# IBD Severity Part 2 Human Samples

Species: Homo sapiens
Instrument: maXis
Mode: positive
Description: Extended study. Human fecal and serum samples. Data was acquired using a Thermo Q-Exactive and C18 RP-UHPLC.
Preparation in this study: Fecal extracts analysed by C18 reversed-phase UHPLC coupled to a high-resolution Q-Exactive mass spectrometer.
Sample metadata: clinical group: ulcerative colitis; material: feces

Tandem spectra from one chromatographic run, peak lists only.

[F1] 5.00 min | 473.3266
473.323 100
136.919 8
193.017 7
471.317 7
368.882 6
391.868 5
151.043 5

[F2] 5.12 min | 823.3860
823.380 100
411.080 15
309.045 7
761.413 6
649.333 6
703.335 4
497.260 4
305.052 3
80.946 3
515.258 3
677.306 3
265.028 3
516.274 3
413.302 2
762.411 2
249.032 2
253.193 2
429.090 2
571.313 2
601.299 2
650.331 2
511.283 2
412.077 2
263.041 2
583.287 2
517.263 2
556.294 2

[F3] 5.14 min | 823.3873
823.377 100
411.080 13
515.272 9
649.322 7
497.269 6
305.053 6
323.066 6
761.420 4
650.329 3
412.081 3
498.251 3
429.089 2
677.320 2
309.053 2
821.368 2
703.351 2
265.023 2
595.297 2
511.273 2
291.041 2
718.364 2
819.401 2
205.003 2
583.298 2
263.048 2
643.349 2
717.351 2
251.128 2

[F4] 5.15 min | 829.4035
429.260 100
371.258 23
424.305 20
426.251 13
425.314 13
426.753 6
372.261 4

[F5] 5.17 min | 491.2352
463.237 100
445.225 95
446.228 33
464.240 31
465.252 15
447.237 11
466.246 8
429.258 7
429.228 6
483.264 5
417.225 5
428.215 4

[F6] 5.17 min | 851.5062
851.500 100
463.237 74
445.231 64
441.226 45
429.259 39
446.229 27
464.238 21
442.227 18
451.246 14
430.265 11
423.218 7
405.202 7
649.357 7
426.247 6
325.187 6
648.354 6
353.137 5
648.402 5
326.185 5
648.856 5
356.271 5
649.882 5
365.277 4

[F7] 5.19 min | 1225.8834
817.583 100
818.587 54
373.274 34
819.590 14
799.573 11
374.277 8
355.263 8
800.576 5
391.284 5

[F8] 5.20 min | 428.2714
355.263 100
356.266 28
373.273 7

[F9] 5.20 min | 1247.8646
839.565 100
840.568 53
431.277 21
841.572 14
817.583 6
818.587 6
855.531 5
432.280 5
632.413 5
632.914 4

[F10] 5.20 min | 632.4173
355.263 100
373.274 43
356.266 24
465.253 13
374.277 12
428.268 8
437.274 6
447.244 6
410.258 5
419.263 5
431.276 4
437.776 4
623.408 4

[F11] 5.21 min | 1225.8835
817.583 100
818.587 52
373.274 35
819.590 14
799.573 12
374.278 10
355.264 8
800.576 6
391.285 6

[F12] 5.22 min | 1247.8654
839.565 100
840.569 54
431.277 28
841.571 14
432.281 7
817.583 6
855.529 5
818.588 5
632.414 5
632.915 4

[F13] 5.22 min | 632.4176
355.263 100
373.274 40
356.267 24
374.278 12
465.251 11
428.268 6
437.272 6
431.278 5
410.258 5
447.240 5
466.256 4

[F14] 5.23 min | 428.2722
355.263 100
356.266 25
373.275 6

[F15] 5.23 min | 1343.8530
839.565 100
840.568 48
841.570 15

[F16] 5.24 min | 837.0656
431.277 100
432.280 20
632.412 12
426.322 11
373.274 10
632.913 8
817.584 7
449.287 6
355.264 4
633.413 4
818.586 4

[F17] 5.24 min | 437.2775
355.263 100
356.265 38
409.177 16
427.193 16
434.287 15
159.117 9
435.263 8
410.186 8
209.076 7
241.159 6
407.167 6
428.199 6
351.182 6
395.175 6

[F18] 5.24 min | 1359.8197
855.530 100
856.535 46
1263.821 19
857.538 16
1264.814 15
1265.828 5

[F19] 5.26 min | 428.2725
355.263 100
356.266 25
373.274 7
245.152 5
357.269 4

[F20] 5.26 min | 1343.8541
839.567 100
840.568 58
841.575 15
842.577 6
431.262 5
840.880 5

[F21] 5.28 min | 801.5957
355.262 100
373.274 60
356.268 26
374.277 15
357.274 8
337.252 5

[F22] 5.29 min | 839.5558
465.252 100
447.241 47
431.278 38
357.278 25
466.250 24
483.261 23
448.246 10
432.277 10
484.275 6
467.232 5
358.275 5
449.261 4
355.260 4
637.938 4
805.521 4

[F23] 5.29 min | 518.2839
449.257 100
431.247 81
413.235 70
395.225 28
432.251 25
450.260 23
414.241 19
467.266 13
396.224 6
477.249 6
433.247 4
451.264 4
485.279 4

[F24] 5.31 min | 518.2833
431.247 100
449.258 95
413.237 77
432.252 33
395.224 28
414.239 26
450.259 23
467.267 16
433.247 9
477.247 8
415.245 8
459.240 5
468.270 5
396.228 5
451.264 4

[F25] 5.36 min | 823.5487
467.270 100
823.541 92
357.279 68
449.257 61
431.249 46
468.271 24
787.519 20
358.282 20
805.531 20
450.262 18
413.238 17
432.251 15
806.534 11
788.527 8
769.506 6
469.273 4
414.238 4

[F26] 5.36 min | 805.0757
415.282 100
357.279 40
416.286 20
358.283 13
787.518 8
788.521 4

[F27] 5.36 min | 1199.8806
415.282 100
416.285 22
807.576 14
357.280 14
808.576 8
417.288 5

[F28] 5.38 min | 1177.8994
357.279 100
375.290 31
358.281 23
376.293 8
749.575 5
767.581 5

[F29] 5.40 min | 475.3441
475.341 100
431.247 82
413.236 73
395.229 45
467.270 42
449.257 35
432.251 32
414.241 32
450.262 19
396.229 9
468.276 7
80.948 5
473.322 4
341.654 4

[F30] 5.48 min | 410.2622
355.263 100
391.284 55
337.257 35
356.263 23
247.168 22
393.292 19
207.136 16
147.121 14
149.129 13
107.084 13
187.149 13
214.167 12
319.247 11
181.123 10
215.143 10
135.116 10
241.189 8
392.287 8
173.131 8
167.117 7
199.150 7
159.115 7

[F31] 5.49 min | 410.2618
355.264 100
391.284 30
337.251 21
159.116 16
207.137 12
319.244 11
323.149 11
247.170 10
361.118 10
143.083 9
201.161 9
373.276 9
392.287 9
292.306 8
84.965 8
227.181 8
338.259 8

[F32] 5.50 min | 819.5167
819.508 100
465.254 49
431.268 10
429.228 8
466.258 8
447.234 7
430.236 5
448.245 5
391.279 5
435.251 3
199.149 3
445.204 3
469.258 3
467.253 3
624.882 3

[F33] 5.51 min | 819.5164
819.509 100
465.252 39
447.244 14
466.255 12
429.230 11
448.242 5
622.026 4
431.280 4
597.366 4
803.533 3
427.240 3
449.246 3
624.889 3
435.241 3
775.298 2
790.482 2
332.113 2

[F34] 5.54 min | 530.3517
465.248 100
447.249 60
512.337 51
513.349 42
440.058 39
430.237 38
350.403 29
486.228 28

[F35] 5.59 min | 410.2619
355.263 100
337.253 41
373.274 37
356.265 28
338.257 11
319.241 11
374.278 9
392.246 8
159.116 5
357.275 5
247.169 5

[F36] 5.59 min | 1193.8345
803.545 100
804.546 50
413.267 35
805.552 15
800.537 15
801.038 13
608.405 10
414.270 9
608.907 8
801.540 7
804.045 5
996.172 5
609.410 4

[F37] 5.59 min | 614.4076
373.272 100
355.261 63
410.257 46
410.758 46
374.277 38
447.239 32
391.285 21
596.892 17
356.268 17
465.257 15
413.271 14
392.283 13
392.250 12
337.252 11
401.257 10
357.273 10
605.893 10
401.759 9
338.260 9
612.303 9
411.256 8
448.247 8
587.891 7
565.207 7
516.268 6
430.233 5
588.392 5
596.411 5

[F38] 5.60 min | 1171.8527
391.285 100
392.287 27
781.562 25
373.273 22
782.563 11
355.263 7
374.278 6
393.286 4

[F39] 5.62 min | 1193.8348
413.268 100
803.545 35
414.270 21
804.550 20
805.550 6

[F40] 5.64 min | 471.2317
447.241 100
429.231 37
465.253 17
448.245 11
411.224 9
80.948 8
430.227 8
431.249 8
436.250 7
449.265 7
95.086 7
437.252 7
419.241 5
413.268 4

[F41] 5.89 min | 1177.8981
357.279 100
375.289 35
358.283 24
785.591 23
786.595 11
376.292 9
393.300 8
749.570 4

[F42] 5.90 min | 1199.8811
415.281 100
807.575 32
433.292 24
416.285 23
808.579 16
357.281 6
434.295 5
809.578 5
611.426 5

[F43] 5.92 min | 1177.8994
357.278 100
375.289 37
358.284 31
785.593 26
786.598 14
376.293 13
393.303 12
359.287 6
749.576 5

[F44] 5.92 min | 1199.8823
415.281 100
416.286 26
433.294 23
807.570 19
808.575 10
434.299 5
417.286 4

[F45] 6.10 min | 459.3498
459.345 100
457.333 9
333.589 6

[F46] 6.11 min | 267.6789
186.221 100
102.124 15
184.210 10
166.585 7

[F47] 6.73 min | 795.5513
355.264 100
353.244 21
356.263 19
335.235 16
373.270 15
371.256 13
337.252 9
372.259 9
727.527 8
374.279 5
745.536 5
728.533 5
449.086 4
389.274 4

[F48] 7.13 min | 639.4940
357.231 100
339.220 69
375.242 50
639.487 24
358.234 21
340.224 14
321.209 14
376.244 12

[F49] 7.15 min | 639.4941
357.231 100
339.220 70
375.242 52
639.486 26
358.235 23
340.224 12
321.211 12
376.246 9

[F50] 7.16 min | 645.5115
346.271 100
345.237 43
347.275 15
324.289 7

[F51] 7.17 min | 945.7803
345.238 100
641.495 29
346.238 20
640.493 20
639.487 9
643.486 8
642.507 6
323.260 6
644.489 4
646.511 4
